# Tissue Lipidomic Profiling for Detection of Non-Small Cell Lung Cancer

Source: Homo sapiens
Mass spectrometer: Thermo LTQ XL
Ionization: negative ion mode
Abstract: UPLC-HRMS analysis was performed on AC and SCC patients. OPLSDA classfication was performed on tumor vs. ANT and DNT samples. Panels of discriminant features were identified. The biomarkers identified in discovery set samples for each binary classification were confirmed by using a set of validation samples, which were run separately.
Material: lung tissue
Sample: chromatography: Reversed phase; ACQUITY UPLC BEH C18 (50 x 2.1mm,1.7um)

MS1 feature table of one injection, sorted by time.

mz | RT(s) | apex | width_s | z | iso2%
169.040 | 138 | 5.2e4 | 37 | - | -
211.850 | 138 | 5.1e4 | 11 | - | -
120.027 | 138 | 5.0e4 | 17 | - | -
252.052 | 138 | 4.9e4 | 35 | - | -
195.855 | 139 | 4.5e5 | 14 | - | -
132.867 | 139 | 4.3e5 | 23 | - | -
176.825 | 139 | 4.1e5 | 14 | - | -
173.008 | 139 | 3.4e5 | 10 | - | -
931.618 | 139 | 3.3e5 | 9 | 1 | 29
533.292 | 139 | 2.9e5 | 16 | 1 | -
305.937 | 139 | 2.1e5 | 16 | - | -
266.764 | 139 | 1.8e5 | 16 | - | -
178.858 | 139 | 1.6e5 | 12 | - | -
307.934 | 139 | 1.6e5 | 12 | - | -
269.960 | 139 | 1.5e5 | 16 | - | -
257.819 | 139 | 1.3e5 | 8 | - | -
176.858 | 139 | 1.2e5 | 15 | - | -
953.599 | 139 | 1.1e5 | 12 | 1 | -
198.839 | 139 | 1.1e5 | 10 | - | -
182.861 | 139 | 1.1e5 | 11 | - | -
161.009 | 139 | 1.0e5 | 182 | - | -
206.850 | 139 | 8.3e4 | 12 | - | -
189.857 | 139 | 8.2e4 | 16 | - | -
287.791 | 139 | 7.3e4 | 12 | - | -
214.851 | 139 | 7.1e4 | 14 | - | -
111.007 | 139 | 6.9e4 | 11 | - | -
188.009 | 139 | 6.5e4 | 39 | - | -
196.854 | 139 | 6.3e4 | 8 | - | -
216.780 | 139 | 6.1e4 | 5 | - | -
178.822 | 139 | 6.1e4 | 10 | - | -
136.003 | 139 | 6.0e4 | 27 | - | -
214.846 | 139 | 5.5e4 | 17 | - | -
285.045 | 139 | 5.4e4 | 10 | - | -
131.060 | 139 | 4.8e4 | 13 | - | -
469.021 | 141 | 4.9e5 | 135 | - | -
180.859 | 141 | 2.6e5 | 14 | - | -
108.019 | 141 | 2.5e5 | 27 | - | -
370.279 | 141 | 2.0e5 | 14 | 1 | -
655.422 | 141 | 1.9e5 | 9 | 1 | -
174.860 | 141 | 1.5e5 | 11 | - | -
147.030 | 141 | 1.3e5 | 36 | - | -
406.109 | 141 | 1.1e5 | 27 | - | -
994.590 | 141 | 1.1e5 | 8 | 1 | -
465.974 | 141 | 1.1e5 | 16 | - | -
175.827 | 141 | 1.0e5 | 9 | - | -
209.849 | 141 | 1.0e5 | 14 | - | -
179.859 | 141 | 9.7e4 | 10 | - | -
501.951 | 141 | 9.3e4 | 9 | - | -
226.037 | 141 | 9.1e4 | 43 | - | -
103.039 | 141 | 8.1e4 | 46 | - | -
503.948 | 141 | 7.4e4 | 11 | - | -
274.074 | 141 | 7.3e4 | 28 | - | -
100.932 | 141 | 7.3e4 | 30 | - | -
358.952 | 141 | 6.1e4 | 26 | - | -
202.025 | 141 | 5.9e4 | 58 | - | -
362.715 | 141 | 5.8e4 | 37 | - | -
429.997 | 141 | 5.7e4 | 10 | - | -
172.014 | 141 | 5.2e4 | 83 | - | -
454.323 | 142 | 4.3e5 | 9 | - | -
534.357 | 142 | 2.4e5 | 14 | 1 | -
290.069 | 142 | 2.1e5 | 23 | - | -
520.139 | 142 | 1.7e5 | 8 | - | -
517.355 | 142 | 1.7e5 | 8 | - | -
518.143 | 142 | 1.6e5 | 9 | - | -
533.181 | 142 | 1.3e5 | 7 | - | -
675.279 | 142 | 1.2e5 | 9 | - | -
457.299 | 142 | 1.1e5 | 10 | - | -
117.019 | 142 | 1.1e5 | 12 | - | -
182.856 | 142 | 9.7e4 | 12 | - | -
534.182 | 142 | 8.4e4 | 5 | - | -
466.334 | 142 | 7.4e4 | 7 | - | -
151.014 | 142 | 5.5e4 | 31 | - | -
230.057 | 142 | 5.1e4 | 8 | - | -
546.370 | 144 | 2.8e5 | 9 | - | -
723.597 | 144 | 1.5e5 | 7 | 1 | -
535.182 | 144 | 1.4e5 | 6 | - | -
232.988 | 144 | 8.2e4 | 103 | - | -
208.848 | 144 | 5.9e4 | 10 | - | -
146.071 | 144 | 5.0e4 | 31 | - | -
234.042 | 144 | 4.9e4 | 7 | - | -
308.984 | 145 | 2.5e5 | 24 | - | -
550.283 | 145 | 2.0e5 | 18 | 1 | -
160.014 | 145 | 1.2e5 | 42 | - | -
135.970 | 145 | 8.5e4 | 23 | - | -
477.316 | 145 | 8.2e4 | 10 | - | -
271.074 | 145 | 6.8e4 | 29 | - | -
187.050 | 145 | 6.6e4 | 47 | - | -
499.346 | 145 | 5.0e4 | 7 | - | -
134.046 | 146 | 7.6e4 | 33 | - | -
211.026 | 146 | 7.0e4 | 115 | - | -
226.801 | 147 | 5.5e5 | 110 | - | -
470.025 | 147 | 7.1e4 | 32 | - | -
228.798 | 148 | 1.2e5 | 82 | - | -
136.039 | 148 | 6.0e4 | 191 | - | -
662.441 | 151 | 7.3e4 | 13 | - | -
112.988 | 151 | 6.6e4 | 10 | - | -
501.092 | 151 | 5.0e4 | 44 | - | -
124.039 | 153 | 5.7e4 | 20 | - | -
130.040 | 154 | 4.2e5 | 260 | - | -
561.380 | 154 | 3.8e5 | 18 | - | -
